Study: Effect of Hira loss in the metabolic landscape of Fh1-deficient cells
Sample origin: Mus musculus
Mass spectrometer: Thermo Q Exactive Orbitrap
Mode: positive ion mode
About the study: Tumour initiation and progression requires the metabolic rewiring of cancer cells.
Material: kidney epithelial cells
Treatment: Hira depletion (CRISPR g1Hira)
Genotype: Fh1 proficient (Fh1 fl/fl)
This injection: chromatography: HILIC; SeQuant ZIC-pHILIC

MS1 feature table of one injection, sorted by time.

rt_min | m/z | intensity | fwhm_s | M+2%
2.58 | 161.092 | 9.5e5 | 7 | -
2.58 | 226.107 | 8.3e5 | 7 | -
2.58 | 127.087 | 7.6e5 | 5 | -
2.58 | 213.113 | 7.6e5 | 5 | -
2.58 | 97.040 | 6.9e5 | 8 | -
2.58 | 169.097 | 6.9e5 | 10 | -
2.58 | 170.117 | 6.6e5 | 5 | -
2.58 | 198.112 | 6.1e5 | 7 | -
2.58 | 506.205 | 6.1e5 | 7 | -
2.58 | 172.097 | 5.9e5 | 6 | -
2.58 | 164.082 | 5.7e5 | 7 | -
2.58 | 100.076 | 5.4e5 | 6 | -
2.58 | 246.133 | 5.4e5 | 6 | -
2.58 | 342.372 | 5.1e5 | 3 | -
2.58 | 154.086 | 4.7e5 | 3 | -
2.58 | 245.149 | 4.6e5 | 7 | -
2.58 | 102.068 | 4.6e5 | 5 | -
2.58 | 152.107 | 4.3e5 | 5 | -
2.58 | 210.112 | 4.3e5 | 6 | -
2.58 | 196.097 | 3.9e5 | 6 | -
2.58 | 282.279 | 3.8e5 | 6 | -
2.58 | 111.092 | 3.7e5 | 7 | -
2.58 | 156.102 | 3.6e5 | 9 | -
2.58 | 224.128 | 3.3e5 | 5 | -
2.58 | 241.203 | 3.1e5 | 6 | -
2.58 | 216.123 | 3.1e5 | 3 | -
2.58 | 181.097 | 3.0e5 | 6 | -
2.58 | 174.112 | 3.0e5 | 8 | -
2.58 | 214.107 | 3.0e5 | 7 | -
2.58 | 140.071 | 2.9e5 | 9 | -
2.58 | 272.185 | 2.9e5 | 5 | -
2.58 | 129.102 | 2.8e5 | 8 | -
2.58 | 312.191 | 2.7e5 | 5 | -
2.58 | 186.112 | 2.7e5 | 10 | -
2.58 | 149.071 | 2.7e5 | 10 | -
2.58 | 144.102 | 2.6e5 | 12 | -
2.58 | 155.081 | 2.5e5 | 8 | -
2.60 | 113.071 | 1.7e6 | 5 | -
2.60 | 140.082 | 9.2e5 | 5 | -
2.60 | 190.107 | 7.3e5 | 53 | -
2.60 | 261.159 | 4.4e5 | 9 | -
2.60 | 120.066 | 4.2e5 | 51 | -
2.60 | 136.087 | 3.9e5 | 37 | -
2.60 | 87.055 | 3.4e5 | 13 | -
2.60 | 505.221 | 3.1e5 | 6 | -
2.60 | 173.092 | 2.7e5 | 8 | -
2.60 | 137.071 | 2.6e5 | 9 | -
2.60 | 221.138 | 2.3e5 | 33 | -
2.62 | 88.076 | 1.8e6 | 54 | -
2.62 | 188.176 | 9.0e5 | 24 | -
2.62 | 138.055 | 8.6e5 | 6 | -
2.62 | 142.086 | 7.1e5 | 22 | -
2.62 | 139.050 | 5.7e5 | 49 | -
2.62 | 167.081 | 3.9e5 | 9 | -
2.62 | 280.121 | 3.5e5 | 7 | -
2.64 | 171.078 | 2.2e6 | 6 | -
2.64 | 196.077 | 2.2e6 | 6 | -
2.64 | 150.112 | 2.1e6 | 6 | -
2.64 | 146.980 | 1.5e6 | 60 | -
2.64 | 124.076 | 1.5e6 | 7 | -
2.64 | 346.144 | 1.3e6 | 3 | -
2.64 | 274.055 | 9.8e5 | 6 | -
2.64 | 186.222 | 6.7e5 | 44 | -
2.64 | 193.097 | 6.1e5 | 6 | -
2.64 | 158.081 | 5.6e5 | 20 | -
2.64 | 381.168 | 4.1e5 | 6 | -
2.64 | 126.103 | 3.7e5 | 22 | -
2.64 | 177.055 | 3.5e5 | 50 | -
2.64 | 266.138 | 3.3e5 | 9 | -
2.66 | 114.055 | 1.3e6 | 36 | -
2.66 | 111.055 | 6.2e5 | 52 | -
2.66 | 195.081 | 4.5e5 | 5 | -
2.66 | 376.059 | 3.3e5 | 37 | -
2.66 | 273.058 | 2.7e5 | 5 | -
2.66 | 211.144 | 2.4e5 | 41 | -
2.66 | 249.134 | 2.3e5 | 5 | -
2.68 | 74.097 | 2.0e6 | 85 | -
2.68 | 203.103 | 6.2e5 | 8 | -
2.68 | 157.170 | 6.0e5 | 50 | -
2.68 | 198.124 | 4.1e5 | 12 | -
2.70 | 315.158 | 1.3e6 | 37 | -
2.70 | 656.251 | 6.0e5 | 19 | -
2.70 | 323.174 | 5.5e5 | 14 | -
2.70 | 109.076 | 3.6e5 | 28 | -
2.72 | 79.021 | 1.8e6 | 14 | -
2.74 | 98.983 | 4.1e5 | 26 | -
2.75 | 377.145 | 5.1e5 | 11 | -
2.77 | 96.064 | 3.6e5 | 33 | -
2.77 | 212.078 | 3.0e5 | 28 | -
2.79 | 219.097 | 5.8e5 | 33 | -
2.79 | 129.066 | 5.5e5 | 52 | -
2.79 | 231.133 | 4.1e5 | 72 | -
2.81 | 151.061 | 5.2e5 | 6 | -
2.81 | 283.103 | 4.0e5 | 8 | -
2.83 | 235.080 | 5.9e5 | 34 | -
2.83 | 98.984 | 3.8e5 | 11 | -
2.83 | 446.167 | 3.4e5 | 37 | -
2.87 | 212.112 | 3.2e5 | 33 | -
2.89 | 202.107 | 2.0e6 | 8 | -
2.89 | 184.097 | 6.6e5 | 12 | -
2.89 | 90.055 | 3.2e5 | 10 | -
2.89 | 98.023 | 2.3e5 | 8 | -
2.91 | 134.027 | 2.3e6 | 9 | -
2.91 | 90.091 | 2.2e6 | 16 | -
2.91 | 150.112 | 1.7e6 | 9 | -
2.91 | 191.048 | 1.7e6 | 12 | -
2.91 | 453.187 | 1.6e6 | 10 | -
2.91 | 324.091 | 6.8e5 | 9 | -
2.91 | 221.116 | 5.6e5 | 9 | -
2.91 | 461.210 | 4.7e5 | 8 | -
2.91 | 265.175 | 4.5e5 | 8 | -
2.91 | 246.114 | 3.8e5 | 9 | -
2.91 | 236.073 | 3.5e5 | 34 | -
2.91 | 211.069 | 3.2e5 | 22 | -
2.91 | 309.326 | 3.2e5 | 23 | -
2.91 | 323.181 | 2.5e5 | 7 | -
2.91 | 390.223 | 2.4e5 | 6 | -
2.91 | 759.221 | 2.3e5 | 5 | -
2.95 | 175.108 | 2.9e5 | 12 | -
2.95 | 257.113 | 2.8e5 | 9 | -
2.97 | 275.103 | 3.3e5 | 36 | -
2.99 | 268.104 | 1.1e6 | 10 | -
2.99 | 251.077 | 9.0e5 | 8 | -
2.99 | 137.046 | 4.3e5 | 8 | -
2.99 | 479.191 | 4.2e5 | 8 | -
2.99 | 162.112 | 3.2e5 | 15 | -
3.01 | 130.050 | 2.1e6 | 16 | -
3.01 | 182.056 | 2.4e5 | 8 | -
3.03 | 112.050 | 5.5e5 | 9 | -
3.05 | 212.084 | 1.3e6 | 37 | -
3.05 | 258.108 | 6.9e5 | 10 | -
3.05 | 132.065 | 5.0e5 | 13 | -
3.05 | 90.055 | 3.9e5 | 10 | -
3.05 | 98.984 | 3.9e5 | 15 | -
3.05 | 197.128 | 2.7e5 | 17 | -
3.07 | 138.066 | 5.5e5 | 26 | -
3.08 | 409.174 | 1.4e6 | 9 | -
3.08 | 281.295 | 4.8e5 | 29 | -
3.08 | 180.077 | 3.9e5 | 10 | -
3.10 | 146.081 | 1.9e6 | 12 | -
3.10 | 128.071 | 4.6e5 | 45 | -
3.10 | 176.092 | 4.4e5 | 14 | -
3.10 | 205.118 | 3.2e5 | 14 | -
3.10 | 486.280 | 2.9e5 | 35 | -
3.10 | 199.084 | 2.5e5 | 7 | -
3.12 | 171.076 | 2.0e6 | 15 | -
3.12 | 86.060 | 1.2e6 | 13 | -
3.12 | 126.066 | 5.1e5 | 13 | -
3.12 | 141.113 | 4.4e5 | 30 | -
3.12 | 173.128 | 3.4e5 | 19 | -
3.12 | 212.078 | 3.3e5 | 14 | -
3.12 | 347.149 | 3.1e5 | 8 | -
3.16 | 210.134 | 1.6e6 | 13 | 9
3.16 | 215.139 | 1.5e6 | 8 | -
3.16 | 246.145 | 3.6e5 | 14 | -
3.16 | 242.113 | 2.7e5 | 10 | -
3.18 | 98.983 | 3.7e5 | 12 | -
3.18 | 438.378 | 2.8e5 | 7 | -
3.18 | 138.055 | 2.3e5 | 10 | -
3.20 | 114.061 | 7.9e5 | 12 | -
3.22 | 302.305 | 1.1e6 | 21 | -
3.22 | 230.248 | 7.3e5 | 14 | -
3.22 | 190.957 | 4.9e5 | 23 | -
3.22 | 144.065 | 4.6e5 | 20 | -
3.22 | 511.377 | 3.0e5 | 6 | -
3.22 | 265.166 | 2.6e5 | 27 | -
3.22 | 84.044 | 2.5e5 | 17 | -
3.22 | 294.133 | 2.4e5 | 9 | -
3.24 | 79.021 | 2.0e6 | 8 | -
3.24 | 114.062 | 1.8e6 | 12 | -
3.24 | 241.154 | 1.8e6 | 52 | -
3.24 | 114.069 | 1.4e6 | 10 | -
3.24 | 114.055 | 1.2e6 | 7 | -
3.24 | 115.086 | 5.0e5 | 5 | -
3.24 | 111.117 | 4.7e5 | 52 | -
3.24 | 114.059 | 3.2e5 | 8 | -
3.24 | 88.112 | 3.1e5 | 14 | -
3.24 | 222.170 | 2.3e5 | 8 | -
3.26 | 155.093 | 4.1e5 | 8 | -
3.26 | 284.171 | 2.9e5 | 8 | -
3.26 | 352.197 | 2.5e5 | 9 | -
3.28 | 136.048 | 6.6e5 | 8 | -
3.28 | 307.143 | 4.8e5 | 12 | -
3.30 | 496.276 | 7.1e5 | 12 | -
3.30 | 301.293 | 4.4e5 | 17 | -
3.30 | 366.152 | 4.0e5 | 8 | -
3.30 | 442.063 | 3.6e5 | 8 | -
3.30 | 86.071 | 3.4e5 | 10 | -
3.30 | 538.163 | 3.3e5 | 6 | -
3.30 | 440.067 | 3.2e5 | 7 | -
3.30 | 275.258 | 2.3e5 | 9 | -
3.32 | 229.154 | 7.9e5 | 12 | -
3.32 | 146.117 | 3.7e5 | 13 | -
3.34 | 166.073 | 1.8e6 | 9 | -
3.34 | 158.118 | 1.0e6 | 13 | -
3.34 | 279.131 | 2.3e5 | 8 | -
3.36 | 300.289 | 1.8e6 | 20 | -
3.36 | 212.109 | 6.6e5 | 45 | -
3.36 | 98.984 | 3.7e5 | 17 | -
3.36 | 249.185 | 2.2e5 | 9 | -
